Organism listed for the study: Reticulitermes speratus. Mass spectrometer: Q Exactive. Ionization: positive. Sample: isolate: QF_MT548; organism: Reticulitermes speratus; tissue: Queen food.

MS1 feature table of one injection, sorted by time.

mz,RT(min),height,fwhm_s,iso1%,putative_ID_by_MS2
304.2628,2.78,4.0e5,25,19,
393.2859,2.82,1.2e7,13,22,
376.2592,2.82,2.6e6,13,21,
436.3169,2.82,2.9e5,13,24,
332.9104,2.82,1.8e5,28,-,
328.9152,2.86,2.8e6,24,-,
360.9905,2.86,9.7e5,30,13,
404.8162,2.86,6.1e5,26,-,
332.9592,2.86,5.9e5,31,-,
573.9003,2.86,3.4e5,15,-,
347.9461,2.86,3.2e5,26,-,
312.9427,2.86,3.2e5,31,11,
355.8762,2.86,2.0e5,26,-,
318.9434,2.86,1.9e5,31,-,
406.8164,2.86,1.6e5,31,-,
358.9956,2.86,1.5e5,31,-,
238.0636,2.86,1.4e5,45,-,
314.1960,2.93,3.0e5,11,-,C16H28NO5+
289.9897,2.93,2.2e5,33,-,
271.9166,2.93,1.9e5,31,-,
436.2696,3.04,2.0e5,11,22,
304.2337,3.10,2.9e5,66,-,
328.9152,3.23,1.1e6,10,-,
404.8163,3.23,3.2e5,12,-,
287.8885,3.23,3.0e5,10,-,
326.9200,3.23,1.8e5,10,-,
347.9461,3.23,1.6e5,12,-,
249.2061,3.26,4.5e5,12,14,C13H29O4+
266.2327,3.26,1.8e5,10,-,
379.0136,3.36,3.7e5,13,17,
302.3061,3.44,3.9e5,12,21,
346.3317,3.44,1.9e5,12,20,
435.1763,3.44,1.6e5,1283,-,C21H27N2O8+
287.8885,3.51,4.0e5,11,-,
304.1943,3.51,1.5e5,18,19,
328.9152,3.55,1.7e6,11,9,
404.8163,3.55,3.7e5,11,-,
326.9201,3.55,2.3e5,11,-,
347.9462,3.55,2.1e5,11,-,
355.8764,3.55,1.8e5,12,-,
247.9433,3.55,1.5e5,16,-,
258.2791,3.59,3.0e5,12,16,
279.0840,3.65,6.1e5,11,19,
304.3107,3.68,1.5e5,9,-,
432.2382,3.74,1.7e5,11,27,
328.9152,3.81,1.1e6,10,-,
287.8885,3.81,2.8e5,11,-,
304.2628,3.81,1.8e5,103,-,
326.9200,3.81,1.6e5,10,-,
347.9462,3.81,1.4e5,11,-,
452.2029,3.93,1.7e5,1367,-,C21H30N3O8+
328.9152,4.10,1.1e6,18,-,
404.8163,4.10,3.2e5,18,12,
347.9462,4.10,1.5e5,18,-,
404.2197,4.49,2.9e5,11,22,
387.1931,4.52,4.8e5,11,25,
328.9153,4.59,1.8e6,8,10,
404.8162,4.59,4.8e5,8,-,
287.8886,4.59,4.2e5,8,6,
347.9463,4.59,2.5e5,8,-,
326.9201,4.59,2.1e5,8,-,
355.8764,4.59,1.9e5,10,-,
294.2065,4.59,1.7e5,10,21,
305.8986,4.59,1.5e5,8,-,
287.8886,4.84,3.9e5,13,-,
328.9152,4.86,1.3e6,13,12,
404.8162,4.86,3.9e5,13,-,
347.9462,4.86,2.1e5,11,-,
326.9200,4.90,1.7e5,11,-,
328.9152,5.16,1.1e6,10,-,
287.8885,5.16,2.6e5,10,-,
347.9462,5.16,1.5e5,10,-,
346.2224,5.31,2.3e5,11,18,C17H32NO6+
404.8163,5.37,3.3e5,15,-,
347.9463,5.37,2.0e5,13,-,
326.9201,5.40,1.4e5,13,-,
328.9152,5.43,1.2e6,13,10,
287.8885,5.43,3.0e5,13,-,
304.2175,5.61,3.2e5,75,-,
328.9153,5.64,1.6e6,11,10,
287.8885,5.64,4.5e5,9,5,
404.8163,5.64,4.3e5,12,15,
347.9463,5.64,2.8e5,9,8,
326.9201,5.64,2.3e5,9,-,
305.8987,5.64,1.4e5,12,-,
328.9153,5.99,9.7e5,8,-,
347.9463,5.99,1.9e5,7,-,
328.9153,6.64,1.2e6,15,9,
404.8163,6.64,3.0e5,17,18,
287.8886,6.64,2.9e5,15,8,
347.9463,6.64,2.0e5,15,-,
326.9201,6.64,1.7e5,15,-,
355.8765,6.64,1.6e5,19,-,
328.9152,6.84,9.8e5,8,9,
287.8885,6.84,2.2e5,8,-,
347.9463,6.84,1.7e5,8,-,
269.2474,7.06,1.4e5,12,19,
267.1720,7.24,4.4e5,10,13,
259.1904,7.32,7.5e5,13,15,C14H27O4+
304.2169,7.35,3.0e5,69,-,
276.2169,7.35,1.9e5,11,15,
355.2591,7.38,3.0e5,9,21,
328.9153,7.41,9.7e5,12,10,
347.9463,7.41,1.6e5,14,-,
360.2381,7.41,1.4e5,9,-,
279.1591,7.58,2.3e6,12,18,
347.9463,7.79,2.1e5,7,14,
527.8591,7.96,6.8e5,13,-,
379.0137,7.96,6.5e5,7,19,
304.2167,7.96,3.0e5,140,-,
317.9356,7.96,2.8e5,7,-,
350.9823,7.96,2.8e5,7,9,
359.9469,7.96,1.4e5,7,-,
233.1900,8.02,1.7e5,11,-,
379.0137,8.17,5.1e5,7,12,
350.9823,8.17,2.9e5,7,-,
317.9356,8.17,2.1e5,7,-,
303.8853,8.17,1.5e5,7,-,
235.1693,8.29,1.6e5,14,17,
328.9152,8.37,9.7e5,12,-,
355.8764,8.37,1.9e5,12,-,
326.9202,8.37,1.6e5,7,-,
379.0136,8.51,2.0e6,7,-,
350.9823,8.51,9.1e5,7,-,
243.0193,8.51,8.6e5,7,-,
317.9356,8.51,8.2e5,7,-,
261.0658,8.51,7.6e5,9,13,
378.9780,8.51,5.6e5,14,-,
242.0348,8.51,5.3e5,7,7,
467.8025,8.51,4.6e5,7,-,
303.8851,8.51,4.3e5,7,-,
359.9468,8.51,4.1e5,7,-,
468.8408,8.51,3.8e5,7,-,
256.0869,8.51,3.3e5,114,10,
537.8249,8.51,3.2e5,13,-,
467.3014,8.51,3.1e5,16,-,
223.9884,8.51,3.0e5,7,-,
449.8177,8.51,2.7e5,9,-,
350.9467,8.51,2.6e5,9,-,
336.9665,8.51,2.4e5,7,-,
262.0501,8.51,2.4e5,7,-,
393.0656,8.51,2.4e5,7,-,
336.9309,8.51,2.2e5,7,-,
373.9628,8.51,2.2e5,7,-,
489.3146,8.51,2.1e5,54,53,
362.9907,8.51,1.8e5,7,-,
425.8178,8.51,1.7e5,16,-,
331.9154,8.51,1.5e5,7,-,
509.8747,8.51,1.4e5,14,-,
354.9319,8.51,1.4e5,7,-,
328.9152,8.76,1.2e6,15,11,
287.8885,8.76,3.1e5,13,-,
404.8163,8.76,2.7e5,15,-,
347.9462,8.76,2.3e5,15,-,
326.9200,8.76,1.6e5,15,-,
247.2268,9.02,7.8e5,11,17,
264.2533,9.02,6.1e5,9,13,C14H34NO3+
328.9153,9.55,1.1e6,8,9,
287.8885,9.55,3.3e5,8,-,
347.9463,9.55,2.6e5,8,-,
404.8163,9.55,2.5e5,9,19,
355.8764,9.55,2.0e5,9,-,
326.9201,9.55,1.5e5,8,-,
328.9152,9.83,9.2e5,10,-,
287.8885,9.83,2.5e5,10,-,
404.8163,9.83,2.3e5,10,-,
347.9463,9.83,2.1e5,7,15,
355.8764,9.83,1.6e5,14,-,
404.8163,10.07,1.6e5,11,13,
328.9152,10.09,8.1e5,9,10,
403.2327,10.09,4.2e5,10,19,
287.8885,10.09,1.9e5,11,-,
347.9462,10.09,1.6e5,9,15,
328.9152,10.37,6.1e5,10,-,
287.8885,10.37,1.4e5,9,-,
304.2164,10.60,2.4e5,98,-,
347.9463,10.60,1.5e5,12,9,
506.2541,10.85,1.8e5,11,37,
328.9152,10.91,8.0e5,11,12,
287.8885,10.91,2.0e5,11,-,
404.8163,10.91,1.9e5,11,-,
355.8765,10.91,1.6e5,11,-,
347.9463,10.95,1.8e5,11,-,
304.2165,11.13,2.3e5,41,-,
328.9152,11.33,7.8e5,17,10,
379.0137,11.33,5.4e5,7,16,
350.9823,11.33,2.5e5,7,-,
378.9778,11.33,2.0e5,9,-,
287.8886,11.33,1.9e5,17,-,
404.8164,11.33,1.9e5,17,14,
317.9356,11.33,1.8e5,7,-,
347.9462,11.33,1.7e5,17,16,
359.9468,11.33,1.7e5,7,-,
468.8451,11.33,1.5e5,7,-,
270.3155,11.96,5.1e5,21,-,
304.2165,11.96,2.0e5,39,-,
256.2999,12.12,5.2e5,15,17,
402.3578,12.15,1.4e5,10,23,
328.9152,12.39,7.6e5,12,-,
287.8885,12.39,2.0e5,12,-,
347.9461,12.39,1.7e5,12,19,
355.8765,12.39,1.7e5,14,-,
404.8164,12.39,1.5e5,18,25,
328.9152,12.89,4.7e5,16,-,
556.4422,12.96,1.5e5,10,34,
512.4161,13.12,2.2e5,10,29,
573.9006,13.23,7.6e5,13,-,
350.9822,13.23,1.4e5,12,-,
468.3898,13.26,2.0e5,10,30,
304.2175,13.34,1.6e5,19,-,
386.2211,13.34,1.4e5,9,-,
424.3634,13.41,2.2e5,10,19,
328.9151,13.57,4.7e5,6,-,
522.3557,13.67,2.1e5,9,34,C26H53NO7P+
292.2845,13.87,2.7e5,10,16,
275.2580,13.87,2.4e5,10,18,
527.8593,13.89,9.3e5,13,-,
379.0137,13.89,8.5e5,7,16,
378.9779,13.89,2.9e5,7,-,
350.9822,13.89,2.5e5,7,-,
359.9470,13.89,2.0e5,7,-,
317.9355,13.89,1.9e5,7,-,
467.8028,13.89,1.6e5,11,-,
468.8442,13.89,1.5e5,8,-,
393.0657,13.89,1.4e5,7,-,
328.9152,14.12,6.6e5,6,11,
347.9462,14.12,1.9e5,6,-,
287.8885,14.12,1.9e5,8,-,
355.8764,14.12,1.7e5,8,-,
404.8164,14.12,1.7e5,8,-,
331.9738,14.12,1.4e5,14,-,
336.3261,14.21,1.6e5,10,24,
328.9152,14.26,4.4e5,7,11,
502.3167,14.32,1.7e5,10,38,
328.9152,14.56,4.5e5,17,-,
522.3558,14.56,2.0e5,10,28,LPC 18:1; C26H52NO7P [M+H]+
352.3209,14.67,2.0e5,14,32,
304.2162,14.82,2.4e5,197,-,
527.8591,14.82,1.9e5,12,-,
527.8593,15.00,6.3e5,6,-,
304.2171,15.04,1.7e5,20,-,
328.9152,15.15,7.2e5,15,10,
287.8885,15.15,1.9e5,8,-,
347.9462,15.15,1.8e5,15,14,
355.8764,15.15,1.6e5,15,-,
404.8164,15.15,1.6e5,13,-,
379.0137,15.32,6.4e5,7,15,
350.9823,15.32,2.1e5,7,-,
378.9780,15.32,2.0e5,7,-,
317.9355,15.32,1.5e5,7,-,
527.8592,16.35,4.5e5,19,-,
298.3470,16.45,3.2e6,25,22,
284.3312,16.59,5.9e6,14,20,C19H42N+
270.3155,16.59,6.0e5,12,20,C18H40N+
675.2615,16.62,4.0e6,13,34,
659.2872,16.62,8.7e5,9,37,
304.2149,16.62,3.1e5,31,-,
700.3147,16.62,3.1e5,11,34,
668.3476,16.62,2.5e5,11,38,
654.3326,16.65,3.7e7,9,37,
637.3054,16.65,6.6e6,9,36,
697.3633,16.65,1.7e6,9,40,
1290.6321,16.65,2.8e5,9,82,
445.2883,16.65,1.7e5,18,51,
328.9152,16.89,6.7e5,7,8,
347.9462,16.89,1.9e5,7,-,
287.8885,16.89,1.7e5,7,-,
355.8765,16.89,1.6e5,7,-,
379.0137,17.00,1.6e6,7,13,
350.9824,17.00,5.2e5,7,-,
378.9780,17.00,4.6e5,10,-,
359.9468,17.00,3.2e5,7,-,
317.9357,17.00,3.0e5,7,-,
393.0656,17.00,2.6e5,7,-,
654.3325,17.00,2.5e5,7,-,
467.8025,17.00,2.3e5,7,-,
362.9908,17.00,1.9e5,7,-,
377.0188,17.00,1.8e5,14,-,
326.3779,17.17,1.7e5,13,27,
328.9152,17.25,4.9e5,8,-,
379.0137,17.33,1.4e6,9,13,
378.9780,17.33,4.4e5,9,-,
350.9823,17.33,4.2e5,7,-,
275.1179,17.33,3.4e5,501,13,
359.9468,17.33,3.3e5,7,-,
393.0656,17.33,2.7e5,7,-,
317.9356,17.33,2.6e5,7,-,
468.8436,17.33,2.6e5,13,-,
377.0186,17.33,1.9e5,11,-,
373.9629,17.33,1.7e5,9,-,
220.0393,17.33,1.7e5,11,-,
350.9467,17.33,1.4e5,11,-,
328.9152,17.63,6.0e5,7,7,
347.9462,17.63,1.8e5,6,-,
355.8765,17.63,1.7e5,7,-,
287.8885,17.63,1.6e5,7,-,
404.8167,17.63,1.4e5,7,-,
282.2791,18.04,1.9e5,11,19,
328.9151,18.12,5.2e5,8,12,
347.9461,18.12,1.6e5,8,-,
287.8884,18.12,1.4e5,8,-,
355.8766,18.12,1.4e5,8,-,
328.9152,18.70,6.5e5,7,9,
355.8764,18.70,2.0e5,7,-,
347.9463,18.70,2.0e5,7,-,
287.8885,18.70,1.8e5,7,-,
404.8167,18.70,1.4e5,7,-,
328.9152,18.96,3.5e5,7,-,
379.0137,19.28,1.6e6,6,16,
468.8450,19.28,7.9e5,17,-,
467.8024,19.28,5.2e5,6,-,
378.9780,19.28,4.8e5,6,-,
350.9823,19.28,4.5e5,6,-,
393.0656,19.28,3.1e5,6,-,
359.9468,19.28,2.9e5,10,-,
317.9356,19.28,2.8e5,6,-,
377.0186,19.28,2.2e5,11,-,
328.9150,19.37,2.5e5,15,-,
304.2162,19.68,1.9e5,158,-,
228.1959,19.74,5.5e5,11,15,
424.2824,19.74,3.5e5,10,24,
328.9151,20.18,2.6e5,6,-,
654.3324,20.26,1.6e5,8,42,
649.4082,20.31,2.5e5,12,38,
633.4339,20.31,2.1e5,12,32,
628.4787,20.35,5.4e5,12,47,
417.2742,20.43,4.2e5,14,20,
511.3317,20.43,2.9e5,12,-,
530.3632,20.43,2.8e5,12,36,
433.2481,20.43,2.5e5,12,26,
401.3001,20.43,2.0e5,12,26,
339.3257,20.43,1.7e5,10,27,
487.3576,20.43,1.4e5,12,31,
493.3090,20.47,7.2e5,9,29,
452.2824,20.47,7.0e5,10,30,
374.3629,20.47,4.5e5,10,24,
479.2434,20.47,4.3e5,10,24,
495.2172,20.47,4.0e5,10,28,
767.5845,20.47,3.8e5,10,50,
512.3381,20.47,1.9e5,10,28,
598.2128,20.47,1.5e5,9,-,
789.5684,20.47,1.5e5,9,54,
805.5394,20.47,1.4e5,10,-,
563.2045,20.47,1.4e5,13,-,
328.9152,20.62,4.1e5,8,9,
326.3780,20.68,7.1e5,26,25,
312.3622,20.74,1.1e6,17,22,
334.3103,20.74,2.5e5,11,27,C22H40NO+
379.0137,20.84,8.9e5,7,14,
378.9781,20.84,1.6e5,7,-,
350.9822,20.84,1.4e5,7,-,
393.0656,20.84,1.4e5,10,-,
244.1908,20.87,2.1e5,9,10,
228.1959,20.91,3.1e5,10,13,
424.2825,20.91,2.2e5,9,28,
328.9151,21.43,3.0e5,9,-,
471.3007,21.51,2.0e5,12,28,
527.8592,21.57,1.0e6,13,-,
513.8428,21.57,9.7e5,9,-,
379.0137,21.57,6.4e5,7,-,
304.2158,21.57,2.5e5,148,-,
350.9822,21.57,1.4e5,10,-,
393.0658,21.57,1.4e5,7,-,
626.4630,21.92,1.8e5,11,40,
304.2338,22.13,1.4e5,119,-,
379.0137,22.16,5.0e5,5,17,
284.2949,22.16,2.2e5,14,21,
310.3101,22.19,1.7e6,12,21,
617.3817,22.28,1.5e5,9,43,
328.9152,22.52,5.9e5,8,-,
360.9905,22.52,4.9e5,8,15,
347.9461,22.52,2.6e5,8,-,
355.8764,22.52,1.9e5,8,-,
287.8885,22.52,1.8e5,8,-,
328.9151,22.86,1.5e5,8,-,
391.2843,22.89,1.4e7,12,27,
429.2402,22.89,2.6e6,10,29,
413.2662,22.89,8.2e5,10,30,
304.2161,22.89,1.7e5,104,-,
328.9151,23.10,2.4e5,7,-,
336.3260,23.25,2.2e6,11,23,C22H41NO [M+H]+
374.2818,23.25,1.6e5,9,23,
371.3157,23.37,1.4e5,35,20,
379.0137,23.40,2.7e5,6,-,
478.1782,23.45,1.6e5,10,47,
610.4682,23.54,1.6e6,9,41,
631.3974,23.54,1.5e6,9,41,
615.4233,23.54,1.1e6,9,37,
413.3778,23.54,6.9e5,9,36,
395.3672,23.57,1.7e5,9,29,
379.0136,23.80,2.2e5,7,-,
336.3261,23.90,2.1e5,15,25,
328.9151,23.94,3.2e5,7,-,
379.0136,24.11,9.9e5,8,-,
467.8024,24.11,3.7e5,8,-,
378.9780,24.11,3.3e5,8,-,
393.0656,24.11,2.2e5,8,-,
362.9909,24.11,1.6e5,8,-,
445.3057,24.18,1.5e5,11,24,
610.4681,24.25,2.7e5,12,36,
